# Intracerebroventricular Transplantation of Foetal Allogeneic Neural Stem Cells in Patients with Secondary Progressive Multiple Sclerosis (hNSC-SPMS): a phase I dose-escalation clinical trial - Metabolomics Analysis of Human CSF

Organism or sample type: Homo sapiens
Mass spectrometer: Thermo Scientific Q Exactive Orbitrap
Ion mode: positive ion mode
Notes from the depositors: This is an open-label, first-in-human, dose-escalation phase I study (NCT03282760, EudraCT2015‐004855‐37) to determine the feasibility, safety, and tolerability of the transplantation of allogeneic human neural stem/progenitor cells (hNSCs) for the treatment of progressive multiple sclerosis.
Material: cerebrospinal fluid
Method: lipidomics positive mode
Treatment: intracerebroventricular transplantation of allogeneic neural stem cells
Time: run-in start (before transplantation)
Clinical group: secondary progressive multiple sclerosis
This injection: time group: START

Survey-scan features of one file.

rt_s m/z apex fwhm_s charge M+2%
10 236.998 2.6e5 7 - -
12 426.793 2.6e5 7 - -
12 738.659 2.6e5 7 - -
12 181.008 2.6e5 9 - -
12 330.753 2.5e5 7 - -
12 564.585 2.4e5 7 - -
12 151.048 2.3e5 7 - -
12 650.665 2.2e5 7 - -
12 316.939 2.2e5 7 - -
12 508.796 1.8e5 7 - -
12 212.839 1.6e5 7 - -
13 434.778 2.5e5 7 - -
13 298.810 2.4e5 7 - -
13 385.919 2.3e5 12 - -
13 240.852 2.2e5 9 - -
13 410.734 2.2e5 7 - -
13 458.823 1.9e5 9 - -
13 438.772 1.9e5 7 - -
13 560.705 1.9e5 7 - -
13 378.842 1.5e5 6 - -
13 480.700 1.4e5 7 - -
14 502.747 2.7e5 11 - -
14 444.788 2.6e5 12 - -
14 288.980 1.9e5 14 - -
14 376.845 1.5e5 7 - -
14 388.961 1.4e5 11 - -
15 306.824 1.3e5 12 - -
17 412.756 2.5e5 9 - -
17 252.917 2.2e5 9 - -
17 532.840 2.0e5 9 - -
17 852.579 2.0e5 7 - -
17 556.885 1.9e5 7 - -
17 202.180 1.9e5 10 - -
17 438.798 1.7e5 7 - -
17 342.818 1.5e5 7 - -
18 780.756 2.7e5 10 - -
18 946.760 2.7e5 7 - -
18 518.804 2.7e5 9 - -
18 900.667 2.6e5 7 - -
18 646.786 2.6e5 7 - -
18 866.754 2.5e5 9 - -
18 540.851 2.4e5 11 - -
18 414.926 2.3e5 9 - -
18 924.712 2.3e5 7 - -
18 187.058 2.2e5 10 - -
18 498.926 2.2e5 11 - -
18 506.825 2.1e5 14 - -
18 862.759 2.1e5 7 - -
18 578.933 2.1e5 10 - -
18 922.716 2.0e5 7 - -
18 886.804 2.0e5 7 - -
18 334.920 1.9e5 9 - -
18 356.968 1.8e5 10 - -
18 576.762 1.8e5 7 - -
18 588.828 1.7e5 7 - -
18 165.014 1.4e5 12 - -
18 294.842 1.2e5 5 - -
19 400.890 2.8e5 12 - -
19 606.797 2.7e5 12 - -
19 542.849 2.3e5 9 - -
19 484.864 2.1e5 12 - -
19 154.059 2.0e5 11 - -
19 832.840 2.0e5 9 - -
19 748.756 1.9e5 10 - -
19 890.798 1.9e5 7 - -
19 528.789 1.9e5 9 - -
19 622.853 1.6e5 7 - -
19 217.006 1.6e5 12 - -
19 413.005 1.5e5 14 - -
19 586.747 1.5e5 10 - -
20 564.896 2.8e5 11 - -
20 552.916 2.7e5 11 - -
20 958.936 2.6e5 5 - -
20 389.041 2.5e5 10 - -
20 910.848 2.3e5 10 - -
20 384.832 2.3e5 12 - -
20 774.881 2.3e5 9 - -
20 634.919 2.0e5 10 - -
20 482.867 2.0e5 10 - -
20 402.887 2.0e5 12 - -
20 602.977 2.0e5 11 - -
20 213.022 1.8e5 6 - -
20 314.983 1.6e5 5 - -
20 495.008 1.6e5 11 - -
20 470.830 1.4e5 5 - -
20 342.931 1.4e5 6 - -
20 256.998 1.2e5 6 - -
22 627.021 2.7e5 6 - -
22 876.851 2.6e5 5 - -
22 616.992 2.5e5 5 - -
22 670.941 2.3e5 5 - -
22 254.983 2.3e5 10 - -
22 452.986 2.2e5 6 - -
22 426.931 2.0e5 6 - -
22 709.024 1.9e5 4 - -
22 698.995 1.9e5 5 - -
22 530.956 1.7e5 6 - -
22 566.893 1.7e5 10 - -
23 694.984 2.8e5 5 - -
23 554.917 2.7e5 5 - -
23 726.935 2.7e5 6 - -
23 578.960 2.7e5 5 - -
23 508.935 2.6e5 5 - -
23 231.664 2.5e5 6 - -
23 805.042 2.4e5 6 - -
23 554.942 2.4e5 7 - -
23 284.056 2.2e5 6 - -
23 530.898 2.2e5 5 - -
23 448.869 2.1e5 5 - -
23 395.028 2.1e5 6 - -
23 555.000 2.0e5 6 - -
23 322.970 2.0e5 6 - -
23 184.977 2.0e5 6 - -
23 582.995 2.0e5 7 - -
23 366.866 1.9e5 5 - -
23 784.896 1.8e5 5 - -
23 664.998 1.8e5 7 - -
23 200.041 1.3e5 9 - -
24 472.940 2.8e5 5 - -
24 355.028 2.4e5 5 - -
24 390.936 2.2e5 5 - -
24 500.992 2.2e5 9 - -
24 228.022 1.9e5 7 - -
24 418.989 1.9e5 6 - -
24 286.860 1.9e5 6 - -
24 399.178 1.7e5 9 - -
24 413.266 1.2e5 15 - -
25 341.034 1.9e5 5 - -
25 441.224 1.8e5 10 - -
25 352.968 1.5e5 8 - -
25 236.998 1.3e5 9 - -
25 304.962 1.2e5 8 - -
25 415.052 1.2e5 5 - -
25 747.000 1.1e5 6 - -
25 386.966 8.1e4 6 - -
25 280.961 7.8e4 5 - -
25 598.977 7.6e4 20 - -
25 489.224 7.5e4 19 - -
27 250.178 1.9e5 18 - -
27 286.996 1.3e5 9 - -
27 363.156 5.2e4 18 - -
28 649.123 1.3e5 24 1 -
28 248.005 1.1e5 45 - -
28 297.006 7.1e4 11 - -
28 330.957 5.2e4 13 - -
28 413.090 4.6e4 13 - -
28 293.999 3.5e4 6 - -
29 501.086 2.6e5 29 1 31
29 502.316 1.8e5 6 - -
29 519.196 1.3e5 5 - -
29 295.117 8.3e4 5 - -
29 434.244 5.7e4 5 - -
29 135.080 5.2e4 6 - -
29 903.026 4.7e4 12 - -
29 556.995 4.2e4 9 - -
29 261.131 4.2e4 20 - -
29 509.993 3.7e4 20 - -
29 429.066 3.3e4 8 - -
29 696.956 3.3e4 14 - -
30 657.018 1.8e5 22 - -
30 249.001 1.3e5 44 - -
30 739.021 1.2e5 17 - -
30 821.024 8.5e4 14 1 -
30 516.974 6.9e4 22 - -
30 762.982 5.0e4 15 - -
30 288.030 4.9e4 27 - -
30 577.014 4.9e4 17 - -
30 321.086 4.4e4 8 - -
30 147.113 4.3e4 20 - -
30 272.017 4.1e4 14 - -
30 331.954 3.6e4 10 - -
30 844.985 3.5e4 13 - -
30 228.983 3.1e4 14 - -
32 576.018 8.0e4 18 - -
32 299.157 2.9e4 14 - -
32 550.973 2.8e4 8 - -
33 206.027 1.1e5 46 - -
33 353.070 1.1e5 8 - -
33 173.078 3.0e4 39 - -
33 289.980 2.7e4 28 - -
34 222.005 8.1e4 51 - -
35 508.990 2.4e5 27 - -
35 426.987 1.9e5 35 - -
35 590.993 1.4e5 20 1 -
35 183.011 6.1e4 41 - -
35 754.998 5.8e4 15 - -
35 360.958 5.6e4 36 - -
35 658.021 5.3e4 17 - -
35 188.176 3.0e4 40 - -
35 154.120 2.6e4 14 - -
35 208.025 1.8e4 10 - -
37 340.054 1.1e5 9 - -
37 452.998 8.1e4 26 - -
37 672.995 7.7e4 19 - -
37 415.151 5.9e4 14 - -
37 363.955 5.2e4 40 - -
37 505.198 4.7e4 43 - -
37 457.198 4.6e4 20 - -
37 617.005 4.6e4 14 - -
37 740.024 4.2e4 14 - -
